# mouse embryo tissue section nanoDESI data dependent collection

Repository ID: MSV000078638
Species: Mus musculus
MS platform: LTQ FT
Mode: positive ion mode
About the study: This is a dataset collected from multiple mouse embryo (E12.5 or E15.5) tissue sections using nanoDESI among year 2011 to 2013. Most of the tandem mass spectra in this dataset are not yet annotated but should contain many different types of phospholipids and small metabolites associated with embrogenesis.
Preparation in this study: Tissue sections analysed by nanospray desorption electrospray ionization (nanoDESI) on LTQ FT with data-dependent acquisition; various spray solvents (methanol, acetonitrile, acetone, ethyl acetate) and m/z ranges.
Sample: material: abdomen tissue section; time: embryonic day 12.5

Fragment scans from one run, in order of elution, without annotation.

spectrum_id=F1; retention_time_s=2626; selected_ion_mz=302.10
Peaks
245.132,100
255.216,89
283.075,57
284.188,55
233.020,47
240.247,36
175.085,30
257.014,30
269.185,28
256.148,18
111.055,16
197.122,15
171.198,15
215.076,14
243.170,14
241.183,14
258.217,13
273.242,13
271.185,12
167.098,9
121.006,9
188.930,9
246.153,8
199.122,8
151.118,8
270.140,8
234.210,7
285.175,7
213.100,7
259.215,7
127.122,7
229.050,7
140.967,7
191.151,6
249.281,6
91.029,6

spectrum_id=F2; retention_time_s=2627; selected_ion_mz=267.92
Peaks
223.052,100
180.983,91
163.087,24
224.066,16
179.081,15
195.222,14
209.167,11
249.241,11
182.046,9
235.072,8
207.182,7
250.272,5
236.279,5
193.149,5
211.196,5
239.213,5
140.973,5
225.024,4
164.138,4
198.998,4
199.971,4
231.152,3
153.086,3
135.016,2
149.185,2
123.078,2
222.076,2
169.072,2
237.130,2
196.161,2
205.081,1
124.880,1
182.986,1
160.935,1
221.081,1
197.188,1

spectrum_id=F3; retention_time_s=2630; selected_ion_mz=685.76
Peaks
413.391,100
563.983,80
441.195,70
667.827,53
639.031,51
414.451,43
617.013,39
430.210,38
655.587,38
641.658,36
548.641,34
625.060,34
429.322,32
640.086,28
543.105,27
572.561,26
653.392,25
652.400,23
628.621,22
622.371,22
684.190,21
559.111,21
295.152,21
316.828,20
618.060,20
294.120,20
549.323,19
666.550,18
616.103,18
469.324,18
569.651,17
663.260,17
403.011,17
668.802,16
487.285,15
546.154,15

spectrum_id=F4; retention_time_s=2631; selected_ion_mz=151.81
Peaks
135.045,100
82.908,69
133.130,28
91.051,25
107.144,19
133.964,17
89.054,14
111.096,11
123.103,11
119.010,7
120.134,6
121.994,5
93.094,4
110.144,4
81.057,3
120.953,3
73.947,2
86.920,2
95.953,2
92.119,1

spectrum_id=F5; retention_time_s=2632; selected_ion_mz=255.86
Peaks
187.161,100
237.051,56
223.052,50
211.208,35
209.146,32
125.051,27
183.157,27
195.054,22
213.153,19
165.044,19
139.113,16
169.093,14
127.025,13
227.122,11
238.093,10
97.096,9
219.117,8
153.061,8
225.156,8
181.085,7
110.891,7
179.003,7
168.023,6
95.095,6
199.134,6
224.064,5
197.111,5
180.219,4
141.045,4
162.971,4
150.933,4
122.980,3
238.921,3
93.984,3
162.149,3
196.095,2

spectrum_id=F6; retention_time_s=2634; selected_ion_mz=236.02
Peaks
163.097,100
203.049,34
217.090,23
175.142,15
218.198,15
219.096,15
188.990,12
191.037,12
159.110,10
179.120,8
193.102,8
167.043,7
105.024,7
190.161,6
176.118,6
192.052,6
204.166,5
164.088,5
200.185,5
177.042,5
173.204,4
109.080,3
206.149,3
207.232,3
205.257,3
150.945,3
120.028,3
91.085,2
121.055,2
194.056,2
150.064,2
99.011,2
139.078,2
152.188,2
101.047,2
137.099,2

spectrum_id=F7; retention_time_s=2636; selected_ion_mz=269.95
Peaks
225.028,100
237.141,83
251.068,65
201.065,51
209.089,47
183.048,36
181.113,31
223.047,27
211.014,17
233.088,17
193.015,16
252.155,16
135.004,16
165.079,13
197.083,12
238.166,12
226.046,10
195.192,10
185.097,9
207.087,9
123.098,9
241.202,9
227.163,9
213.154,9
194.070,8
172.030,8
151.198,7
186.092,7
224.040,7
141.039,6
155.080,6
210.147,5
253.149,5
180.048,5
169.178,5
125.123,5

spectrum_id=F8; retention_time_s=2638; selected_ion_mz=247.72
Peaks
215.089,100
229.156,79
231.072,50
230.122,46
135.008,45
202.972,44
201.092,30
178.979,21
204.123,17
187.193,15
185.119,13
189.133,13
219.042,12
221.031,11
202.079,11
173.201,10
216.090,10
220.112,10
163.053,10
205.186,10
211.129,10
128.915,8
143.024,7
217.134,6
177.212,6
180.135,6
149.089,6
188.235,6
132.877,6
113.006,5
162.167,5
212.233,4
91.110,4
137.145,4
233.015,4
148.179,4

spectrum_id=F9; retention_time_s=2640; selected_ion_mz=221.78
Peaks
204.157,100
178.030,98
163.085,84
175.059,79
203.076,74
177.056,52
90.998,51
149.142,38
153.012,31
176.088,25
161.120,24
164.132,24
179.176,24
205.126,23
189.108,21
165.017,19
193.120,18
207.156,17
194.235,16
140.055,16
147.143,16
111.127,15
148.083,14
161.989,12
120.871,12
137.170,12
154.939,10
119.047,9
108.082,9
173.093,9
190.054,8
68.999,8
110.089,8
166.831,8
180.985,8
137.984,7

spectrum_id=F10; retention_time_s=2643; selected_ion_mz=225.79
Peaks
207.089,100
158.975,74
208.169,56
193.114,42
181.019,37
165.113,34
194.106,28
180.052,23
209.119,21
197.105,20
167.132,20
166.063,18
125.113,17
179.052,16
182.042,14
183.077,14
198.087,13
139.016,12
110.977,11
137.178,10
196.229,9
141.133,8
195.079,8
163.143,8
157.152,7
150.182,7
90.981,6
216.240,5
155.165,5
168.120,5
69.042,5
210.203,5
151.134,4
135.057,4
185.105,4
83.097,4

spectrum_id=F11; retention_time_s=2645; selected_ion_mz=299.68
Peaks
271.107,100
211.146,60
280.985,26
225.113,25
253.116,21
255.084,20
282.087,19
181.143,19
267.173,16
272.207,15
231.005,13
257.119,9
256.150,8
227.059,8
104.124,8
239.100,8
254.123,7
213.183,6
268.171,6
209.147,5
179.198,5
241.223,4
212.057,4
214.243,4
232.988,4
283.188,4
164.141,4
237.175,4
165.122,4
232.240,3
141.118,3
269.257,3
203.124,3
226.044,3
157.025,3
263.028,2

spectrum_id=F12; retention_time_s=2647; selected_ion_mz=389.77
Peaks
331.259,100
371.169,60
343.125,47
329.114,42
345.231,33
321.054,32
357.369,29
299.125,24
333.315,16
303.260,16
356.324,16
359.231,15
347.162,15
273.015,14
372.181,12
317.262,11
261.160,10
313.179,10
353.239,10
373.261,10
332.273,9
285.212,9
346.243,9
289.294,9
344.326,8
301.309,8
358.292,8
305.305,8
291.311,7
287.184,7
275.107,7
255.199,7
360.976,7
319.138,6
277.232,6
263.051,6

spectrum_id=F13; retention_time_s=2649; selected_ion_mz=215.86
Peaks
197.058,100
198.099,91
183.046,64
169.126,37
199.111,36
128.965,26
171.111,22
135.972,20
157.185,16
170.086,13
184.162,11
200.111,11
155.164,9
187.090,9
167.086,9
189.160,9
69.003,8
139.130,8
174.948,7
168.088,7
111.077,7
156.205,7
179.115,7
185.204,6
80.957,6
159.140,5
152.079,5
172.107,5
145.091,5
147.186,5
137.127,5
188.148,5
177.211,5
173.035,4
206.252,4
99.105,4

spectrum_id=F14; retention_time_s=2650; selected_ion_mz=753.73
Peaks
695.468,100
571.581,38
694.794,24
693.500,17
677.523,14
413.376,13
619.489,12
685.475,12
706.774,11
734.943,9
696.557,9
663.457,7
392.339,7
561.476,7
721.557,6
364.442,6
678.498,5
637.481,5
363.451,5
635.451,5
620.530,5
549.624,5
570.491,4
692.702,4
709.549,4
662.690,4
735.789,4
519.410,4
684.620,3
736.590,3
611.188,3
707.644,3
577.564,3
569.450,3
503.272,3
521.481,3

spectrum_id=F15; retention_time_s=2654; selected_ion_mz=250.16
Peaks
203.054,100
204.050,74
205.059,73
191.209,60
231.994,60
207.107,54
231.114,52
233.051,41
189.139,35
217.071,34
206.001,34
193.112,31
214.159,29
221.138,22
179.074,17
222.173,17
223.043,16
219.138,14
218.171,11
165.067,10
180.977,10
135.091,10
153.135,9
172.970,9
178.080,9
125.011,8
151.092,8
208.161,8
177.148,8
147.043,8
233.880,8
185.109,7
190.122,7
163.059,6
129.105,6
198.973,6

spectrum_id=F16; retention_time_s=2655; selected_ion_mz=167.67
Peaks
149.005,100
121.085,62
150.135,45
135.131,42
68.945,38
136.161,35
138.891,32
124.012,29
123.100,28
109.084,21
106.998,18
137.164,14
111.108,12
119.949,12
158.143,11
151.061,11
125.079,10
95.029,8
108.003,8
126.113,8
91.955,8
140.030,8
83.047,6
85.110,4
99.057,4
75.057,4
158.912,4
93.100,3
66.938,3
77.051,2
76.034,2
58.996,2
160.041,2
100.967,1
71.095,1
83.902,1

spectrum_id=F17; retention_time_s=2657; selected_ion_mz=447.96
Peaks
389.306,100
401.047,97
429.137,89
378.950,67
305.316,63
387.268,59
430.280,44
337.193,43
403.204,30
415.344,30
402.015,26
288.963,26
431.331,20
380.150,19
411.087,18
359.174,18
390.213,17
371.287,17
331.215,16
307.176,15
416.205,15
349.170,14
357.048,14
313.265,14
319.205,13
203.133,13
391.318,12
343.209,12
386.382,12
418.786,12
417.396,12
317.170,11
333.211,11
375.331,11
388.228,10
215.174,10

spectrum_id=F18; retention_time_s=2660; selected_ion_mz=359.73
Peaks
313.167,100
341.125,39
327.191,33
315.191,32
299.259,29
314.081,27
342.082,26
283.243,25
301.180,23
316.294,19
317.227,17
255.119,17
291.013,16
323.200,12
328.159,12
329.351,12
271.113,11
287.190,11
214.050,10
343.204,10
285.179,9
302.220,9
273.162,8
324.088,8
153.100,8
318.294,8
300.160,8
288.298,8
331.135,7
303.219,7
297.194,7
247.308,7
245.129,6
257.097,6
213.202,6
269.246,6

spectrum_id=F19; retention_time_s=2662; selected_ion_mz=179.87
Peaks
161.054,100
137.013,89
135.027,74
162.027,61
132.941,43
163.169,34
120.065,33
138.176,31
136.062,25
118.959,24
148.065,23
56.989,22
101.049,20
151.111,19
152.113,18
121.068,17
123.090,17
147.043,12
69.054,12
106.981,10
139.119,10
105.112,9
165.101,7
149.095,7
111.034,5
83.032,4
108.059,4
123.958,4
106.112,4
92.987,3
62.949,3
78.938,3
153.103,3
91.038,3
112.986,2
166.015,2

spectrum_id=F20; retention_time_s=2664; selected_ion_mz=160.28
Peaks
101.008,100
143.119,35
142.062,30
91.070,25
100.128,17
115.049,15
72.105,14
92.045,13
132.932,11
83.086,11
128.067,9
114.083,8
118.056,8
55.032,6
116.047,6
116.952,5
132.093,5
151.032,4
130.067,4
113.097,3
131.151,3
102.048,3
62.993,3
86.071,2
85.040,2
127.134,2
99.044,2
148.032,1
105.043,1
92.998,1
107.079,1
146.032,1
67.075,1

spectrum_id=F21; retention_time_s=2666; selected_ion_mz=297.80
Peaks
253.088,100
211.074,97
279.112,78
265.163,75
271.157,68
280.200,58
224.974,43
239.169,41
251.095,36
252.264,33
266.262,32
186.236,31
254.059,29
255.079,28
237.143,24
281.108,23
208.082,19
165.067,17
269.023,16
267.200,14
209.084,13
181.156,13
257.135,12
238.231,12
223.186,12
201.047,10
270.230,10
236.209,10
200.066,9
261.222,9
212.151,9
179.124,9
262.143,9
193.036,8
240.170,8
136.110,8

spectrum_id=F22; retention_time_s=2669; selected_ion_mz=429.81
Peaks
383.057,100
387.406,51
311.351,48
360.861,44
411.233,38
384.206,33
397.281,26
371.314,26
412.089,25
301.217,22
385.223,20
401.306,18
388.360,18
309.168,17
317.294,17
369.231,16
287.035,15
340.902,14
339.364,14
354.365,13
396.670,13
299.244,13
361.880,12
357.218,12
295.202,12
213.205,12
398.310,12
389.334,10
203.152,10
399.310,9
332.205,9
297.098,9
368.385,9
255.154,9
315.230,9
174.934,8

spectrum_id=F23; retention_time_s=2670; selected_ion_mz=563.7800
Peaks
505.389,100
545.407,93
517.274,65
531.425,56
544.505,53
503.381,52
546.342,47
495.222,41
487.326,38
504.227,37
421.289,37
518.142,36
547.309,35
330.335,35
447.542,30
532.421,30
429.425,29
488.557,29
291.042,29
307.163,28
530.670,28
506.402,28
389.355,26
533.719,25
507.368,24
519.259,24
473.096,23
516.558,23
501.313,21
431.435,21
496.218,21
527.315,21
445.288,18
430.509,18
405.359,18
305.307,18

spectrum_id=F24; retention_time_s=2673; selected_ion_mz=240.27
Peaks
194.995,100
153.006,41
207.088,36
221.074,33
167.070,21
196.060,14
181.100,12
135.025,11
196.999,11
222.045,10
209.058,10
193.045,9
223.056,9
179.092,7
208.083,7
151.012,7
163.120,6
111.127,5
154.116,4
164.166,4
180.074,4
83.019,4
210.999,4
169.065,3
177.162,3
155.005,3
123.063,3
199.137,3
168.102,3
165.106,3
198.179,2
138.942,2
213.241,2
173.019,2
203.093,2
212.168,2

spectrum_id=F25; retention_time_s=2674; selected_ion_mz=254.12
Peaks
209.139,100
207.991,70
195.100,63
221.018,62
235.104,58
207.060,50
237.051,48
236.067,46
210.046,38
193.110,33
179.036,31
225.148,30
211.191,30
167.087,30
165.034,26
222.121,23
223.056,16
191.158,16
186.071,15
164.060,14
227.111,14
180.997,13
194.236,12
185.086,12
129.110,11
137.139,11
178.027,10
177.116,10
124.877,10
180.136,9
225.988,9
187.099,8
183.171,8
217.200,7
168.143,6
224.180,5

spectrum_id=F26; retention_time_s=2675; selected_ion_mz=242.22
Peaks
209.060,100
223.116,95
197.004,72
224.979,62
181.088,48
224.069,30
210.122,30
175.098,27
199.135,22
153.033,21
211.091,19
171.038,17
155.089,16
145.101,14
198.162,14
183.056,14
195.111,13
151.191,10
165.062,8
182.047,8
172.802,7
212.129,7
179.117,7
106.911,7
213.084,7
205.095,6
207.010,6
167.187,5
163.135,5
226.196,5
139.182,5
128.081,5
141.000,5
215.083,5
112.088,5
169.090,5

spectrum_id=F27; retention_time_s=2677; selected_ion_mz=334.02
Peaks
286.945,100
315.146,79
301.182,53
316.164,52
289.108,40
275.080,39
265.155,37
288.083,30
273.105,29
317.256,26
277.223,24
183.046,22
203.089,21
305.124,20
219.020,19
290.263,18
242.256,16
261.104,16
235.081,15
303.205,15
221.105,14
213.112,13
266.135,13
175.087,12
207.239,11
135.040,11
276.164,11
205.114,10
249.089,10
263.238,10
243.079,10
233.281,10
274.138,9
297.108,9
259.183,8
298.240,7

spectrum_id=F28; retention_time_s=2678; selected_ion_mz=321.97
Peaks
303.126,100
263.155,56
289.241,40
275.058,35
304.212,31
261.080,29
277.179,28
233.222,18
223.076,12
207.005,11
249.202,11
205.008,10
180.983,10
253.116,10
278.205,9
285.110,9
293.156,9
193.160,8
209.035,8
163.100,8
259.173,7
305.146,7
195.132,7
219.185,7
221.203,7
264.200,7
165.085,7
290.323,6
245.175,6
191.168,6
208.069,6
175.096,6
265.258,6
291.167,6
231.190,5
254.071,5

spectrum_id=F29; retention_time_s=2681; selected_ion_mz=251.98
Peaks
207.098,100
193.066,28
233.048,14
205.105,9
191.004,8
219.188,6
234.027,5
208.053,4
140.973,4
165.147,3
179.113,3
137.051,2
221.172,2
195.184,2
223.066,2
151.144,2
125.103,1
235.120,1
177.143,1
209.150,1
123.109,1
225.153,1
224.205,1
220.060,1
135.017,1

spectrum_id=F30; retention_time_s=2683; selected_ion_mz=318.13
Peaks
256.242,100
167.014,79
271.050,47
299.149,37
300.308,22
203.137,21
274.142,20
285.203,20
273.052,20
254.853,16
249.192,11
257.181,10
259.292,10
187.141,9
272.069,9
245.049,8
205.192,7
227.017,7
275.224,7
261.242,6
183.049,6
219.209,5
280.883,5
287.260,4
301.272,4
213.120,4
233.061,4
231.073,4
228.156,3
288.866,3
197.122,3
215.190,3
282.154,3
288.196,3
229.191,3
177.047,3
